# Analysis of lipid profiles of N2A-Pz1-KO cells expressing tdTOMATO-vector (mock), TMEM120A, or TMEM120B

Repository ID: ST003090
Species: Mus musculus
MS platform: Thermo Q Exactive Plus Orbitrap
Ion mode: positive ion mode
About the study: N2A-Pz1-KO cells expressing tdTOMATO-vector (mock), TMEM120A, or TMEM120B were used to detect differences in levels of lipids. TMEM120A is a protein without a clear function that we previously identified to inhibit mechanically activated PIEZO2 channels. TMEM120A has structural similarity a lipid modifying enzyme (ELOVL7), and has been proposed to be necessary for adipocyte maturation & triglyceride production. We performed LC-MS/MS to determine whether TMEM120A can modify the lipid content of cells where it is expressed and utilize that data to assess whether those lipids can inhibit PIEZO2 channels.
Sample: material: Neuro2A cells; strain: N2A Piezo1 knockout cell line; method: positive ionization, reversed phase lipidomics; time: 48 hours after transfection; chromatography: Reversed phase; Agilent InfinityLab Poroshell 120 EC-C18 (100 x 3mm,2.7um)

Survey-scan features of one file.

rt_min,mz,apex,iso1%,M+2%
12.97,427.378,8.8e5,-,-
12.97,790.594,7.6e5,53,-
12.97,649.480,6.4e5,34,-
12.97,759.551,6.3e5,68,-
12.97,850.559,4.8e5,85,-
12.97,814.522,4.4e5,-,-
12.97,591.534,4.0e5,-,-
12.97,563.539,3.0e5,-,-
12.97,441.393,2.4e5,-,-
12.99,799.545,4.6e5,-,-
12.99,367.320,3.2e5,-,-
12.99,459.423,3.1e5,-,-
12.99,788.506,2.5e5,-,-
13.00,688.491,1.1e6,48,-
13.00,719.942,7.5e5,95,-
13.00,668.512,4.8e5,-,-
13.00,526.483,3.1e5,-,-
13.00,606.398,3.0e5,-,-
13.00,1438.876,3.0e5,94,-
13.00,440.409,2.9e5,-,-
13.00,808.602,2.8e5,-,-
13.00,292.102,2.7e5,-,-
13.00,531.407,2.6e5,-,-
13.00,772.547,2.6e5,-,-
13.00,716.577,2.4e5,-,-
13.00,862.558,2.2e5,-,-
13.00,817.641,2.1e5,-,-
13.00,640.614,1.9e5,-,-
13.00,936.564,1.9e5,-,-
13.00,614.571,1.8e5,-,-
13.01,868.626,1.1e6,58,-
13.01,860.540,7.8e5,85,-
13.01,753.523,6.7e5,-,-
13.01,732.950,5.6e5,87,-
13.01,712.490,5.2e5,47,-
13.01,614.498,4.5e5,41,-
13.01,654.553,4.0e5,-,-
13.01,720.944,3.7e5,-,-
13.01,356.352,2.9e5,-,-
13.01,1725.108,2.6e5,94,75
13.01,1464.891,2.6e5,-,-
13.01,380.279,2.4e5,-,-
13.01,670.467,2.4e5,-,-
13.03,776.542,1.5e6,41,-
13.03,856.567,1.2e6,-,-
13.03,703.603,7.9e5,-,-
13.03,780.573,5.8e5,51,-
13.03,469.328,5.0e5,-,-
13.03,778.595,4.7e5,-,-
13.03,1235.798,3.1e5,48,-
13.03,618.402,2.4e5,-,-
13.03,470.420,2.2e5,-,-
13.04,425.362,1.0e6,37,-
13.04,856.589,6.1e5,70,-
13.04,740.520,5.6e5,57,-
13.04,1433.103,4.8e5,69,-
13.04,552.635,3.8e5,-,-
13.04,611.560,1.9e5,-,-
13.06,548.467,1.6e6,47,-
13.06,803.579,6.2e5,-,-
13.06,675.495,6.2e5,41,-
13.06,664.623,4.4e5,-,-
13.06,850.587,4.1e5,-,-
13.06,267.268,3.3e5,-,-
13.06,918.605,3.1e5,72,-
13.06,761.588,2.3e5,-,-
13.07,694.634,1.3e6,47,16
13.07,894.606,1.2e6,54,-
13.07,1511.135,6.0e5,115,40
13.07,810.619,5.5e5,61,-
13.07,381.372,4.4e5,-,-
13.07,589.555,3.9e5,-,-
13.07,802.535,3.0e5,-,-
13.07,512.467,2.7e5,-,-
13.07,792.555,2.1e5,-,-
13.08,551.631,1.8e6,-,-
13.08,1406.141,6.5e5,78,40
13.08,877.579,5.4e5,-,-
13.08,826.559,4.9e5,-,-
13.08,1616.130,4.1e5,-,-
13.08,697.478,4.1e5,-,-
13.08,1564.114,2.8e5,-,-
13.08,816.610,2.7e5,-,-
13.08,572.503,2.7e5,-,-
13.08,656.488,2.6e5,-,-
13.08,1701.110,2.3e5,-,-
13.08,1590.127,2.1e5,-,-
13.08,255.231,1.8e5,-,-
13.08,399.346,1.8e5,-,-
13.10,849.584,8.8e5,-,-
13.10,1226.807,8.2e5,79,38
13.10,776.579,6.1e5,-,-
13.10,703.532,5.6e5,-,-
13.10,703.524,3.7e5,-,-
13.10,573.608,2.8e5,-,-
13.10,897.584,2.3e5,-,-
13.10,870.633,1.9e5,-,-
13.11,1436.067,9.8e5,98,-
13.11,818.589,8.5e5,-,-
13.11,613.555,8.3e5,-,-
13.11,617.549,6.9e5,-,-
13.11,1595.108,5.7e5,78,-
13.11,1255.786,4.4e5,47,-
13.11,665.627,2.4e5,-,-
13.11,1592.142,2.4e5,-,-
13.11,383.351,2.4e5,-,-
13.12,703.549,1.1e6,44,-
13.12,226.252,8.3e5,-,-
13.12,1463.087,8.1e5,-,-
13.12,762.507,5.0e5,49,-
13.12,580.538,4.3e5,-,-
13.12,785.568,3.9e5,-,-
13.12,1424.067,3.4e5,-,-
13.12,733.953,2.5e5,-,-
13.14,607.556,1.3e6,21,-
13.14,807.657,8.8e5,47,-
13.14,830.568,8.4e5,57,-
13.14,717.527,8.0e5,82,-
13.14,707.507,7.8e5,-,-
13.14,890.610,6.6e5,48,-
13.14,716.046,5.7e5,50,-
13.14,1486.082,5.1e5,100,-
13.14,1571.108,4.9e5,103,-
13.14,822.563,4.7e5,-,-
13.14,794.645,4.2e5,-,-
13.14,1754.145,3.4e5,75,-
13.14,682.634,3.1e5,-,-
13.14,1410.053,2.5e5,-,-
13.14,621.973,2.2e5,-,-
13.14,690.528,1.8e5,-,-
13.15,788.576,9.1e5,47,-
13.15,1472.125,8.6e5,65,36
13.15,1450.083,4.2e5,90,-
13.15,737.603,4.2e5,59,-
13.15,775.566,4.1e5,-,-
13.15,618.553,3.8e5,-,-
13.15,614.558,3.5e5,-,-
13.15,777.582,2.9e5,-,-
13.15,1444.175,2.6e5,-,-
13.15,366.336,2.4e5,-,-
13.16,932.621,1.9e6,51,-
13.16,1210.812,1.3e6,87,38
13.16,416.388,1.2e6,40,-
13.16,655.565,5.7e5,-,-
13.16,764.591,4.4e5,-,-
13.16,819.593,4.3e5,-,-
13.16,1396.072,2.8e5,-,-
13.18,737.639,1.3e6,-,-
13.18,793.642,8.8e5,-,-
13.18,678.542,6.8e5,47,-
13.18,1679.126,4.7e5,88,-
13.18,370.367,4.1e5,-,-
13.18,916.598,3.9e5,-,-
13.18,803.561,3.1e5,-,-
13.18,1703.124,2.6e5,-,-
13.19,766.522,9.1e5,53,-
13.19,1462.082,8.3e5,-,-
13.19,760.628,4.3e5,-,-
13.19,804.232,3.3e5,-,-
13.19,769.577,2.8e5,-,-
13.19,916.625,1.8e5,-,-
13.21,746.558,5.2e5,-,-
13.21,740.557,4.6e5,53,-
13.21,737.587,4.1e5,-,-
13.21,1656.132,3.9e5,-,-
13.21,1498.097,2.8e5,-,-
13.22,510.488,1.4e6,-,-
13.22,731.596,9.2e5,-,-
13.22,270.315,7.8e5,-,-
13.22,774.563,7.8e5,-,-
13.22,823.588,5.6e5,-,-
13.22,1621.122,4.2e5,65,-
13.22,254.284,4.1e5,-,-
13.22,920.621,3.6e5,72,-
13.22,1682.147,3.0e5,-,-
13.22,701.512,2.9e5,-,-
13.22,1678.118,2.7e5,-,-
13.22,355.376,2.6e5,-,-
13.22,585.556,2.4e5,-,-
13.22,836.636,2.3e5,-,-
13.22,383.330,1.8e5,-,-
13.23,1435.119,1.7e6,95,43
13.23,742.537,1.7e6,-,-
13.23,512.503,1.1e6,-,-
13.23,731.039,8.5e5,-,-
13.23,1488.096,8.1e5,100,-
13.23,664.490,7.8e5,47,-
13.23,1513.101,4.6e5,-,-
13.23,791.610,4.4e5,-,-
13.23,1496.087,4.1e5,-,-
13.23,492.477,3.8e5,-,-
13.23,798.563,3.7e5,-,-
13.23,1509.107,2.9e5,-,-
13.25,736.583,9.0e5,-,-
13.25,662.510,8.0e5,54,-
13.25,314.305,6.6e5,-,-
13.25,1580.110,6.5e5,63,-
13.25,724.548,5.0e5,-,-
13.25,605.528,4.4e5,-,-
13.25,382.367,3.6e5,-,-
13.25,1657.136,3.1e5,-,-
13.25,852.573,2.7e5,-,-
13.25,1620.110,2.3e5,-,-
13.26,1597.123,9.5e5,78,42
13.26,717.562,9.1e5,-,-
13.26,822.584,8.8e5,-,-
13.26,1498.140,7.0e5,98,-
13.26,635.500,4.9e5,-,-
13.26,511.491,4.8e5,-,-
13.26,682.561,4.6e5,-,-
13.26,732.472,3.3e5,-,-
13.26,731.919,3.2e5,-,-
13.26,1463.877,2.1e5,-,-
13.26,725.512,2.0e5,-,-
13.27,833.672,1.6e6,43,-
13.27,1440.892,1.3e6,65,37
13.27,354.372,1.1e6,-,-
13.27,792.538,9.9e5,57,-
13.27,1528.139,5.3e5,-,-
13.27,1476.096,5.1e5,83,-
13.27,799.545,4.8e5,-,-
13.27,1109.818,4.8e5,-,-
13.27,1471.194,4.4e5,-,-
13.27,513.507,4.1e5,-,-
13.27,1457.918,3.9e5,70,-
13.27,1462.138,3.7e5,-,-
13.27,1510.110,3.7e5,-,-
13.27,1681.142,3.7e5,-,-
13.27,1544.085,3.7e5,87,-
13.29,819.657,1.3e6,48,-
13.29,1522.104,1.2e6,81,44
13.29,1524.156,7.0e5,101,-
13.29,745.048,4.2e5,-,-
13.29,770.508,4.0e5,-,-
13.30,796.596,1.7e6,21,-
13.30,794.569,9.5e5,38,-
13.30,714.506,7.4e5,-,-
13.30,805.577,5.3e5,41,-
13.30,537.523,4.1e5,-,-
13.30,755.036,3.4e5,-,-
13.30,825.581,2.3e5,-,-
13.30,849.603,2.2e5,-,-
13.32,913.577,1.3e6,52,-
13.32,794.615,1.3e6,28,-
13.32,1623.138,8.6e5,102,51
13.32,1512.096,6.6e5,-,-
13.32,778.594,4.6e5,-,-
13.32,840.538,3.8e5,71,-
13.32,1582.115,2.7e5,-,-
13.32,500.370,2.3e5,-,-
13.33,666.638,1.2e6,66,-
13.33,696.649,1.2e6,69,-
13.33,1538.114,1.0e6,90,-
13.33,518.492,8.0e5,-,-
13.33,814.591,5.7e5,-,-
13.33,1549.122,5.3e5,-,-
13.33,1463.531,5.0e5,-,-
13.33,619.912,4.9e5,-,-
13.33,292.102,4.9e5,-,-
13.33,1468.914,4.7e5,-,-
13.33,735.279,3.5e5,-,-
13.33,1109.316,3.5e5,109,-
13.33,731.927,2.8e5,-,-
13.33,774.528,2.7e5,-,-
13.33,1484.936,2.6e5,-,-
13.34,1237.813,1.0e6,90,38
13.34,777.327,5.3e5,-,-
13.34,715.509,4.5e5,-,-
13.34,399.250,4.0e5,-,-
13.36,758.603,1.3e6,-,-
13.36,804.573,1.1e6,-,-
13.36,851.600,1.1e6,-,-
13.36,732.500,9.2e5,-,-
13.36,793.329,8.8e5,-,-
13.36,1527.138,8.8e5,-,-
13.36,750.564,8.1e5,56,-
13.36,1452.095,5.8e5,108,-
13.36,1122.826,5.5e5,-,-
13.36,591.570,5.1e5,-,-
13.36,733.601,4.9e5,-,-
13.36,804.326,4.5e5,-,-
13.36,733.184,3.6e5,-,-
13.36,770.224,3.4e5,-,-
13.36,896.619,3.0e5,-,-
13.36,738.571,2.8e5,-,-
13.37,757.053,1.6e6,-,-
13.37,1466.908,1.2e6,60,-
13.37,704.559,1.1e6,-,-
13.37,1552.148,6.6e5,76,-
13.37,859.688,6.0e5,-,-
13.37,661.516,5.7e5,-,-
13.37,1548.120,5.5e5,-,-
13.37,366.263,3.4e5,-,-
13.37,1573.118,3.2e5,-,-
13.38,1263.828,9.4e5,80,-
13.38,619.410,8.3e5,-,-
13.38,770.061,6.3e5,-,-
13.38,781.613,6.1e5,-,-
13.38,657.581,5.7e5,-,-
13.38,1649.153,4.3e5,92,-
13.38,829.577,3.5e5,-,-
13.38,1423.054,3.2e5,-,-
13.40,579.534,1.1e6,39,-
13.40,737.567,7.2e5,-,-
13.40,1550.124,5.2e5,-,-
13.40,732.236,3.1e5,-,-
13.40,478.388,2.5e5,-,-
13.41,536.165,1.7e6,-,-
13.41,804.551,1.6e6,64,-
13.41,537.507,1.2e6,29,-
13.41,632.418,8.7e5,65,-
13.41,1564.130,8.4e5,105,-
13.41,822.611,4.0e5,-,-
13.41,723.562,2.9e5,-,-
13.41,796.524,2.5e5,-,-
13.42,934.637,8.5e5,71,-
13.42,385.346,8.4e5,32,-
13.42,1449.070,4.8e5,-,-
13.42,712.488,4.0e5,-,-
13.42,854.566,3.8e5,-,-
13.42,794.261,3.6e5,-,-
13.42,829.554,3.4e5,-,-
13.42,1422.050,3.3e5,-,-
13.42,1147.328,3.0e5,-,-
13.42,890.655,2.8e5,-,-
13.44,714.540,1.8e6,47,-
13.44,1478.112,1.5e6,61,-
13.44,695.541,1.3e6,-,-
13.44,858.583,8.8e5,-,-
13.44,1446.166,6.6e5,-,-
13.44,845.673,5.8e5,-,-
13.44,852.603,5.4e5,-,-
13.44,1475.123,5.4e5,-,-
13.44,538.162,4.9e5,-,-
13.44,788.331,4.0e5,-,-
13.44,859.652,3.5e5,73,-
13.44,217.107,2.7e5,-,-
13.45,1424.103,1.8e6,115,-
13.45,770.568,1.7e6,-,-
13.45,769.556,9.6e5,-,-
13.45,692.512,7.4e5,-,-
13.45,758.522,7.3e5,-,-
13.45,705.561,5.8e5,-,-
13.45,525.507,5.8e5,-,-
13.45,776.314,5.6e5,-,-
13.45,1506.216,5.3e5,-,-
13.45,705.579,5.1e5,-,-
13.45,811.288,5.0e5,-,-
13.45,862.555,4.7e5,-,-
13.45,768.580,3.9e5,-,-
13.45,506.493,3.8e5,-,-
13.45,753.547,3.5e5,-,-
13.45,743.605,3.2e5,-,-
13.46,758.285,1.6e6,38,-
13.46,780.609,1.6e6,-,-
13.46,1504.127,1.4e6,-,-
13.46,722.559,1.3e6,-,-
13.46,830.566,1.3e6,53,-
13.46,616.514,9.2e5,49,-
13.46,1590.144,6.6e5,138,-
13.46,1499.085,6.5e5,-,-
13.46,824.579,6.3e5,-,-
13.46,425.446,6.2e5,-,-
13.46,537.165,6.1e5,-,-
13.46,1499.173,5.1e5,102,-
13.46,786.504,4.8e5,-,-
13.46,1448.066,4.7e5,-,-
13.46,443.409,3.7e5,-,-
13.46,1483.933,3.4e5,-,-
13.48,776.597,1.2e6,-,-
13.48,842.624,1.1e6,62,-
13.48,816.537,8.9e5,46,-
13.48,586.438,8.9e5,44,-
13.48,860.600,6.4e5,74,-
13.48,1561.187,6.1e5,83,-
13.48,1445.163,6.0e5,-,-
13.48,764.615,5.9e5,-,-
13.48,754.579,4.9e5,-,-
13.48,866.626,4.3e5,-,-
13.48,1474.120,4.2e5,-,-
13.48,699.493,3.8e5,-,-
13.48,1384.109,3.3e5,-,-
13.48,558.485,3.2e5,-,-
13.48,1616.158,2.9e5,-,-
13.49,842.590,1.8e6,48,-
13.49,524.503,1.5e6,-,-
13.49,777.583,1.4e6,21,-
13.49,811.591,1.2e6,-,-
13.49,460.435,8.8e5,36,-
13.49,762.503,8.2e5,64,-
13.49,868.642,8.0e5,-,-
13.49,752.543,7.8e5,-,-
13.49,1500.134,6.9e5,99,-
13.49,807.630,5.9e5,-,-
13.49,1535.172,5.7e5,94,-
13.49,301.310,5.4e5,-,-
13.49,859.587,4.9e5,-,-
13.49,877.616,4.8e5,-,-
13.49,833.637,4.6e5,-,-
13.49,1507.221,4.2e5,66,-
